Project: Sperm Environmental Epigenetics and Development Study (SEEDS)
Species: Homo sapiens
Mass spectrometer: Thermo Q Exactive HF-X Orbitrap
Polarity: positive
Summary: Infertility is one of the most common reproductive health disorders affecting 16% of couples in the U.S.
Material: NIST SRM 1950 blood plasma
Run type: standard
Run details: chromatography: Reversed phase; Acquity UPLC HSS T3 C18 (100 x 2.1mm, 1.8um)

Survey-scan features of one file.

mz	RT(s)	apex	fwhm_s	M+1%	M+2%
231.0475	530	2.0e5	45	-	-
98.9842	532	9.3e6	6	-	-
155.0468	532	4.0e6	6	-	-
127.0156	532	1.6e6	5	-	-
131.0105	532	1.2e6	6	-	-
86.9528	532	5.5e5	466	-	-
269.1358	532	4.4e5	12	-	-
262.9161	532	4.2e5	163	-	-
189.0435	532	2.0e5	130	-	-
190.0141	532	2.0e5	17	-	-
117.9348	532	1.8e5	20	-	-
171.1016	532	1.8e5	8	-	-
154.1227	532	1.6e5	17	-	-
91.0391	533	7.5e6	412	-	-
130.9631	533	1.4e6	512	-	-
119.9506	533	5.0e5	649	-	-
165.9811	533	2.7e5	445	-	-
158.0966	533	1.9e5	91	-	-
178.0106	533	1.9e5	23	-	-
136.0758	533	1.8e5	54	-	-
116.9841	535	1.3e6	15	-	-
273.1671	535	1.2e6	15	-	-
88.9684	535	1.0e6	515	-	-
120.9947	535	9.3e5	444	-	-
106.9639	535	4.5e5	446	-	-
141.0907	535	3.8e5	9	-	-
226.9619	535	2.0e5	71	-	-
224.0346	535	1.8e5	35	-	-
95.0492	535	1.7e5	23	-	-
136.9897	537	7.3e6	200	-	-
162.9893	537	5.1e6	407	-	-
181.0836	537	3.9e6	8	-	-
192.9795	537	3.0e6	219	-	-
165.9850	537	1.8e6	299	-	-
223.0941	537	1.2e6	8	-	-
237.1097	537	1.1e6	11	-	-
189.0374	537	1.1e6	20	-	-
195.0868	537	9.0e5	20	-	-
181.0711	537	7.2e5	17	-	-
175.9883	537	5.0e5	17	-	-
